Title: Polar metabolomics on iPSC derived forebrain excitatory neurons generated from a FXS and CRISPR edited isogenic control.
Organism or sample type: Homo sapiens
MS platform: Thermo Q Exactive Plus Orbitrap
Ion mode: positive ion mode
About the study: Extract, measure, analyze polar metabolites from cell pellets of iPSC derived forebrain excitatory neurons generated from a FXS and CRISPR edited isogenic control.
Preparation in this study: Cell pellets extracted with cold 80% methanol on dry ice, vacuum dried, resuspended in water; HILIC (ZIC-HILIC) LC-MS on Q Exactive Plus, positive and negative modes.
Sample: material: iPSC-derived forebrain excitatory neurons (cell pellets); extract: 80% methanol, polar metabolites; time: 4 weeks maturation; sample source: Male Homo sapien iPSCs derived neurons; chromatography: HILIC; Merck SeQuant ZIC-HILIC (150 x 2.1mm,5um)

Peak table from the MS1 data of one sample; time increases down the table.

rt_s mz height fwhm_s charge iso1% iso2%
842 126.103 1.8e4 22 - - -
844 212.164 2.4e4 19 - - -
844 106.052 2.3e4 9 - - -
844 188.107 2.0e4 23 - - -
845 100.112 4.8e5 13 - - -
845 284.889 4.8e4 123 - - -
845 120.056 3.2e4 96 - - -
845 135.077 2.6e4 89 - - -
845 105.074 2.4e4 22 - - -
847 283.165 3.2e4 20 - - -
847 142.052 2.8e4 39 - - -
847 261.121 2.5e4 58 - - -
847 285.181 2.3e4 13 - - -
847 182.118 2.2e4 10 - - -
847 209.165 2.0e4 10 - - -
848 159.100 2.7e4 54 - - -
848 118.099 2.6e4 19 - - -
848 128.144 2.3e4 36 - - -
848 240.171 2.1e4 12 - - -
848 140.070 1.9e4 23 - - -
850 124.041 8.9e4 20 - - -
851 207.107 2.5e4 64 - - -
851 127.123 2.5e4 23 - - -
851 148.087 2.3e4 23 - - -
851 140.070 2.2e4 10 - - -
851 181.122 2.2e4 42 - - -
853 128.954 2.6e5 83 - - -
853 194.137 3.1e4 65 - - -
854 83.061 2.5e5 17 - - -
854 373.321 2.8e4 39 - - -
854 74.077 2.5e4 147 - - -
854 187.108 2.0e4 26 - - -
855 299.949 2.6e4 41 - - -
855 256.889 2.0e4 19 - - -
855 195.138 2.0e4 13 - - -
857 242.999 2.8e4 103 - - -
857 172.146 2.7e4 52 - - -
857 283.165 2.6e4 9 - - -
857 153.066 2.5e4 12 - - -
858 100.112 4.7e5 10 - - -
858 179.154 2.6e4 6 - - -
858 146.154 2.4e4 73 - - -
858 173.128 2.0e4 13 - - -
858 357.933 2.0e4 22 - - -
860 212.085 5.5e4 61 - - -
860 197.129 2.6e4 84 - - -
861 118.082 7.0e4 93 - - -
861 177.127 2.3e4 10 - - -
861 97.085 2.3e4 31 - - -
861 142.052 1.9e4 6 - - -
863 134.081 3.3e4 68 - - -
863 235.080 2.5e4 7 - - -
863 139.075 1.8e4 16 - - -
864 146.980 4.7e5 12 - - -
864 236.957 4.0e4 76 - - -
864 322.873 2.7e4 46 - - -
864 204.008 2.6e4 32 - - -
864 149.082 2.2e4 23 - - -
864 175.131 1.7e4 7 - - -
864 175.113 1.6e4 9 - - -
866 128.144 2.4e4 10 - - -
866 278.248 1.9e4 13 - - -
867 100.112 4.5e5 10 - - -
867 74.061 2.1e5 152 - - -
867 137.082 2.6e4 26 - - -
867 278.202 2.4e4 23 - - -
867 200.165 1.6e4 15 - - -
867 209.165 1.5e4 16 - - -
869 83.061 2.7e5 9 - - -
869 181.031 2.5e4 45 - - -
870 118.091 6.3e4 57 - - -
870 160.116 2.5e4 67 - - -
870 227.102 2.4e4 54 - - -
871 153.091 2.6e4 99 - - -
871 154.097 2.4e4 99 - - -
871 131.082 2.2e4 17 - - -
871 149.071 2.1e4 17 - - -
871 213.216 1.8e4 17 - - -
873 257.930 3.5e4 123 - - -
873 192.102 2.6e4 20 - - -
873 108.056 2.4e4 60 - - -
873 285.181 2.2e4 16 - - -
873 173.129 2.2e4 12 - - -
874 116.002 2.9e4 67 - - -
874 164.115 2.1e4 25 - - -
874 106.052 2.0e4 10 - - -
876 127.098 7.9e4 58 - - -
876 118.098 2.4e4 17 - - -
876 206.190 2.0e4 13 - - -
876 196.133 2.0e4 16 - - -
876 98.985 1.5e4 12 - - -
877 275.175 2.7e4 19 - - -
877 166.098 2.3e4 36 - - -
877 121.065 2.0e4 26 - - -
877 248.201 1.6e4 15 - - -
879 95.061 4.2e5 29 - - -
879 96.081 2.2e5 7 - - -
879 118.092 3.0e4 20 - - -
879 160.133 2.9e4 76 - - -
879 180.904 1.9e4 9 - - -
